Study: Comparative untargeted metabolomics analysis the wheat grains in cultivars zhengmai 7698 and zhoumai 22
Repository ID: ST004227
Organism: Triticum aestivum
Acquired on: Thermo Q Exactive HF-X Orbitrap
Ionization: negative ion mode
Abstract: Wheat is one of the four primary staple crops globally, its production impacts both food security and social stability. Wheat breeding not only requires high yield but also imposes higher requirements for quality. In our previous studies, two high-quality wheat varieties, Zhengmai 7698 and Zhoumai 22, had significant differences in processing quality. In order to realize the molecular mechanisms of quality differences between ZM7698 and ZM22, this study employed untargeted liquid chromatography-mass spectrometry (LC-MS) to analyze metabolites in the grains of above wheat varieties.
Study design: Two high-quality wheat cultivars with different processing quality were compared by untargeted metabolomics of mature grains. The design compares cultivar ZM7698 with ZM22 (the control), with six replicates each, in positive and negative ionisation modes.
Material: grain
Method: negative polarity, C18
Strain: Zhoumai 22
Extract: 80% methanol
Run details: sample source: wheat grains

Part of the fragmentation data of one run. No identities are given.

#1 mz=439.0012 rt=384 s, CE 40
(92.9952,10);(216.9912,12);(252.9927,11);(262.9945,10);(264.9922,10);(266.9896,12);(274.9973,11);(292.9874,10);(301.0016,22);(302.9927,16);(314.9896,9);(319.0028,10);(330.9865,15);(334.9984,11);(338.9951,33);(350.9937,19);(358.9992,37);(371.2472,11);(378.9932,46);(399.0030,52);(419.0078,50);(439.0025,100)

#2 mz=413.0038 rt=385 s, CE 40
(228.9913,19);(240.9888,33);(255.0593,22);(256.9877,18);(264.9937,25);(265.0757,24);(266.9904,15);(267.0918,31);(276.9941,17);(288.9946,17);(292.9890,17);(295.0911,19);(302.9904,19);(304.9906,19);(306.9801,29);(309.0004,15);(312.9905,35);(324.9983,19);(332.9958,42);(352.9916,100);(372.9976,79);(393.0004,73)

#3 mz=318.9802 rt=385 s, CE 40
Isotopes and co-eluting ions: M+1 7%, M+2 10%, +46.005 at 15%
(92.9943,5);(116.9946,16);(118.9914,48);(154.9914,7);(166.9917,6);(168.9885,100);(182.9875,8);(202.9920,9);(204.9889,13);(207.1018,11);(210.9986,5);(218.9867,5);(232.9833,15);(238.9920,15);(250.9917,10);(254.9846,7);(259.0009,14);(270.9846,6);(278.9906,42);(279.0140,7);(290.9851,13);(298.9926,38)

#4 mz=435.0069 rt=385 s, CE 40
(116.9952,9);(190.9931,9);(202.9942,11);(216.9500,38);(238.9958,13);(240.9924,14);(266.9896,11);(268.9861,10);(276.9924,9);(288.9947,13);(290.9908,33);(310.9932,9);(314.9934,15);(326.9924,26);(328.9904,17);(331.0033,15);(334.9966,17);(354.9929,26);(374.9981,43);(394.9976,30);(415.0042,37);(435.0089,100)

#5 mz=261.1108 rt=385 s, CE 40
(116.9946,7);(152.9950,4);(154.9914,5);(166.9919,6);(173.0018,6);(180.9904,4);(190.9926,5);(193.0086,4);(193.0858,11);(193.1218,4);(194.9874,6);(200.9963,14);(204.9895,7);(215.1051,18);(217.1207,27);(220.9835,6);(221.0033,18);(232.9823,7);(240.9898,49);(241.0107,13);(249.1110,10);(261.1117,100)

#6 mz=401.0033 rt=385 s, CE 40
(215.2160,25);(228.9891,15);(252.9876,15);(256.9875,11);(264.9883,18);(266.9906,16);(273.0001,8);(276.9891,16);(280.9883,10);(290.9857,22);(292.9894,16);(296.9957,14);(300.9919,19);(312.9963,10);(314.9929,8);(320.9948,26);(332.9991,8);(340.9908,68);(352.9915,9);(360.9982,46);(380.9924,52);(401.0057,100)

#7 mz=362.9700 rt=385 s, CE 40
(118.9914,32);(130.9825,13);(158.9779,32);(168.9887,63);(170.9864,18);(190.9919,15);(226.9689,14);(226.9958,12);(228.9890,19);(235.0025,11);(247.0026,11);(252.9930,11);(256.9833,26);(262.9922,21);(274.9980,12);(283.0005,23);(294.9860,12);(302.9919,100);(314.9921,18);(318.9797,85);(322.9918,95);(342.9985,75)

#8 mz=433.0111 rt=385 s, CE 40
(216.9913,22);(229.0119,22);(238.9957,19);(240.9883,46);(268.9885,39);(276.9892,33);(278.9886,21);(284.9792,29);(288.9944,58);(302.9912,26);(306.9854,25);(309.0012,30);(312.9958,34);(324.9968,28);(326.9928,23);(329.0075,22);(332.9927,36);(352.9931,90);(364.9917,26);(373.0004,77);(392.9948,66);(413.0055,100)

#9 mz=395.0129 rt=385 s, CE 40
(102.9476,32);(146.9375,45);(171.1021,26);(190.9276,43);(193.0840,38);(213.8281,85);(240.9891,51);(249.1117,30);(261.1464,24);(264.9940,18);(268.9883,31);(288.9945,21);(295.0032,21);(300.9931,24);(306.9877,33);(314.9930,96);(326.9938,29);(327.2180,100);(334.9908,72);(349.1996,57);(354.9971,92);(375.0017,92)

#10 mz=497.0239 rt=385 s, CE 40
(178.9953,21);(213.7818,31);(213.8249,100);(213.8582,32);(264.9893,63);(284.9995,23);(288.9938,19);(292.9880,20);(302.9898,29);(312.9952,61);(326.9906,23);(333.0008,59);(353.0022,34);(373.0082,31);(376.9964,47);(388.9929,27);(396.9945,46);(413.0144,20);(416.9968,40);(436.9964,25);(456.9934,31);(477.0082,53)

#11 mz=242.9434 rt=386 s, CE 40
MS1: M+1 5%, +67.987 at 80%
(92.9944,3);(116.9948,3);(118.9651,17);(128.9952,3);(146.9602,79);(154.9919,2);(156.9900,2);(160.9758,3);(166.9918,4);(174.9554,100);(175.1118,3);(181.1595,3);(182.9867,2);(194.9872,7);(202.9925,13);(203.0115,3);(214.9922,3);(222.9794,5);(223.0010,12);(223.0187,2);(225.1486,4)

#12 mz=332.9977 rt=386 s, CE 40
(116.9959,7);(139.1132,7);(140.9964,7);(178.9922,16);(197.0041,7);(206.9894,9);(216.9891,28);(226.9960,10);(228.9914,11);(233.0050,8);(244.9870,18);(248.9951,11);(252.9929,28);(264.9883,41);(265.1508,8);(266.9857,38);(272.9984,29);(284.9978,16);(289.1827,7);(292.9906,32);(312.9976,47);(332.9979,100)

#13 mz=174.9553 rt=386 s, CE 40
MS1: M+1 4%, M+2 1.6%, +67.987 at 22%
(118.9651,31);(146.9602,100);(154.9920,2);(160.9760,4);(174.9554,17)

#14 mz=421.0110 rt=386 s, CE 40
(148.9576,9);(216.9902,7);(228.9910,9);(247.0005,7);(264.9887,20);(266.9890,8);(276.9925,9);(290.9881,7);(292.9870,8);(300.9959,28);(312.9967,15);(314.9923,13);(316.9897,11);(320.9947,16);(332.9984,11);(340.9923,40);(352.9908,14);(360.9990,23);(374.2451,100);(375.2470,22);(380.9965,30);(400.9953,32)

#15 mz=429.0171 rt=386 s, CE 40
(92.9956,18);(112.9857,24);(185.0045,14);(214.9952,15);(240.9911,18);(252.9931,32);(264.9910,22);(265.0172,15);(280.9869,19);(290.9918,23);(292.9879,16);(300.9553,15);(300.9977,76);(302.9858,42);(321.0009,16);(324.9970,15);(328.9904,25);(340.9929,36);(348.9922,54);(368.9954,65);(388.9981,74);(409.0034,100)

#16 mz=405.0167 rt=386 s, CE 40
(116.9951,15);(204.9905,18);(215.8326,74);(228.9913,22);(240.9882,76);(254.9901,23);(260.9945,52);(268.9865,21);(276.9940,54);(278.9915,29);(281.0018,66);(288.9951,22);(290.9892,16);(296.9996,28);(301.0117,35);(304.9904,34);(316.9900,27);(324.9891,77);(336.9932,15);(344.9978,58);(364.9938,93);(385.0027,100)

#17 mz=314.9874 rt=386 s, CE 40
(79.9562,27);(110.9758,13);(112.9854,11);(116.9958,10);(132.9908,8);(140.9964,9);(178.9921,34);(206.9894,11);(211.0011,10);(216.9890,25);(226.9924,36);(228.9889,59);(244.9835,24);(246.9999,25);(254.9905,16);(255.0117,11);(264.9935,14);(266.9851,98);(274.9985,46);(294.9862,100);(295.0186,10);(300.9955,9)

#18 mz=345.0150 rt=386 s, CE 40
(96.9599,14);(152.9978,20);(171.1038,18);(190.9926,24);(214.8604,25);(214.8872,29);(218.9897,17);(228.9885,44);(238.9974,19);(240.9884,25);(245.0056,17);(256.9878,49);(264.9933,100);(266.9898,17);(276.9889,53);(278.9908,42);(284.9981,93);(296.9966,21);(300.9891,16);(304.9953,85);(316.9901,18);(325.0007,95)

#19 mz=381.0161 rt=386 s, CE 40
(178.9939,8);(197.0036,7);(214.9948,8);(216.9919,8);(228.9928,11);(244.9878,10);(252.9875,29);(253.0536,7);(264.9934,16);(266.9904,15);(272.9957,18);(276.9944,8);(280.9886,19);(290.9856,29);(292.9905,12);(294.9862,10);(300.9940,46);(312.9972,10);(314.9926,10);(320.9947,40);(340.9916,100);(360.9991,72)

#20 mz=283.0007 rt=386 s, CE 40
(92.9946,13);(116.9946,25);(128.9959,7);(132.9908,8);(166.9934,29);(176.9973,9);(178.9940,9);(194.9887,22);(199.0006,8);(202.9942,20);(214.9924,44);(216.9889,100);(222.9829,13);(223.0024,24);(234.9992,25);(240.0428,58);(242.9905,36);(243.0148,13);(254.9841,33);(262.9976,59);(263.0215,9);(265.1854,7)

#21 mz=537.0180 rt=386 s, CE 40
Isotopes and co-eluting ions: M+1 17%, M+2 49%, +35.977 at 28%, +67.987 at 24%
(112.9853,17);(152.9968,16);(159.0543,14);(274.9997,14);(284.1398,15);(300.9860,36);(305.0097,15);(309.2830,22);(322.9970,18);(333.1727,23);(352.9810,64);(372.9948,59);(393.0011,52);(413.0024,36);(433.0091,21);(436.9922,21);(457.0082,16);(477.0052,21);(497.0098,18);(517.0179,27);(529.3060,16);(537.0205,100)

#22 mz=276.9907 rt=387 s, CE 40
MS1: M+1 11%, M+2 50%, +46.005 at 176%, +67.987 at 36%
(92.9952,5);(111.0060,5);(116.9954,5);(140.9947,14);(178.9939,5);(188.9956,10);(190.9915,14);(192.9909,12);(197.0038,4);(206.9900,7);(209.0033,10);(216.9920,15);(217.0104,6);(217.2076,13);(226.9959,6);(228.9886,42);(236.9989,16);(237.0195,7);(248.9962,8);(256.9874,65);(257.0174,7);(276.9941,100)

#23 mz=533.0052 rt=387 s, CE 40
(112.9848,100);(193.0849,41);(233.1180,27);(261.1147,55);(288.9943,54);(290.9883,27);(301.0048,31);(302.9903,35);(309.0004,72);(329.0066,60);(329.1004,36);(329.2389,63);(340.9876,29);(349.0116,54);(351.2199,60);(369.0210,28);(389.0283,29);(397.2260,72);(453.0029,27);(473.0136,31);(493.0162,40);(513.0052,38)

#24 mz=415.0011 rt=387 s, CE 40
(190.9944,11);(202.9950,10);(216.9920,11);(240.9888,32);(250.9964,11);(259.0027,10);(264.9939,13);(268.9886,18);(271.0040,14);(286.9986,14);(288.9952,12);(290.9911,15);(306.9877,17);(314.9929,31);(326.9944,26);(328.9885,20);(334.9958,32);(346.9985,12);(354.9943,39);(374.9992,47);(395.0033,52);(415.0049,100)

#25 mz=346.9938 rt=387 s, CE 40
(68.9950,7);(112.9855,7);(116.9960,9);(178.9939,7);(190.9946,12);(211.0013,8);(216.9916,7);(218.9888,7);(223.0011,10);(228.9924,11);(238.9919,20);(240.9890,50);(256.9855,7);(258.9988,16);(266.9916,15);(276.9941,12);(278.9909,52);(286.9999,21);(298.9931,18);(301.0101,8);(306.9877,100);(326.9946,88)

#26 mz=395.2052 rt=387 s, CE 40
(102.9475,37);(146.9373,51);(171.1039,19);(190.9277,52);(193.0842,30);(238.9963,21);(240.9879,45);(247.0017,19);(259.0036,17);(268.9831,29);(278.9907,21);(288.9944,19);(294.9990,33);(306.9872,29);(314.9927,97);(326.9935,33);(327.2172,100);(330.9856,39);(334.9909,78);(349.1995,50);(354.9958,90);(375.0010,95)

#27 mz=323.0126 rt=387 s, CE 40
(92.9947,13);(96.9588,11);(116.9945,14);(130.0863,30);(154.9919,11);(166.9928,13);(171.1036,9);(214.9916,24);(216.9889,64);(232.9871,10);(234.9985,27);(242.9908,18);(252.9876,12);(254.9896,22);(255.0120,10);(255.0673,13);(256.9879,10);(262.9932,41);(282.9854,58);(283.0128,27);(300.9871,13);(302.9925,100)

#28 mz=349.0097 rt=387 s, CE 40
(92.9952,8);(166.9935,6);(193.0856,7);(202.9921,13);(216.9914,10);(223.0016,7);(238.9949,9);(240.9880,35);(244.9862,7);(248.9999,8);(252.9879,13);(260.9990,8);(261.1472,15);(264.9919,6);(268.9879,32);(269.0460,42);(278.9900,9);(280.9889,17);(288.9880,62);(300.9920,28);(308.9958,51);(328.9908,100)

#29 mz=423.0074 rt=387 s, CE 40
(85.0647,16);(112.9857,11);(125.0976,10);(197.1543,31);(213.1859,48);(214.0092,46);(266.9914,10);(278.9852,35);(298.9917,28);(300.9878,13);(311.2586,22);(314.9926,21);(316.9902,10);(318.9991,16);(342.9901,23);(355.2500,100);(359.2762,10);(362.9969,19);(377.2361,12);(383.0008,22);(403.0038,29);(423.0087,67)

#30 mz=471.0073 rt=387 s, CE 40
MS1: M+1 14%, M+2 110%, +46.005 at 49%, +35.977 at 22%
(68.9950,10);(92.9953,10);(116.9957,9);(202.9950,10);(214.1510,100);(240.9916,9);(252.9910,12);(266.9884,10);(276.9946,15);(278.9871,10);(300.9998,26);(314.9880,10);(326.9919,11);(342.9882,9);(350.9925,15);(362.9915,13);(366.9938,12);(370.9933,18);(390.9940,36);(411.0016,23);(430.9954,36);(451.0118,41)
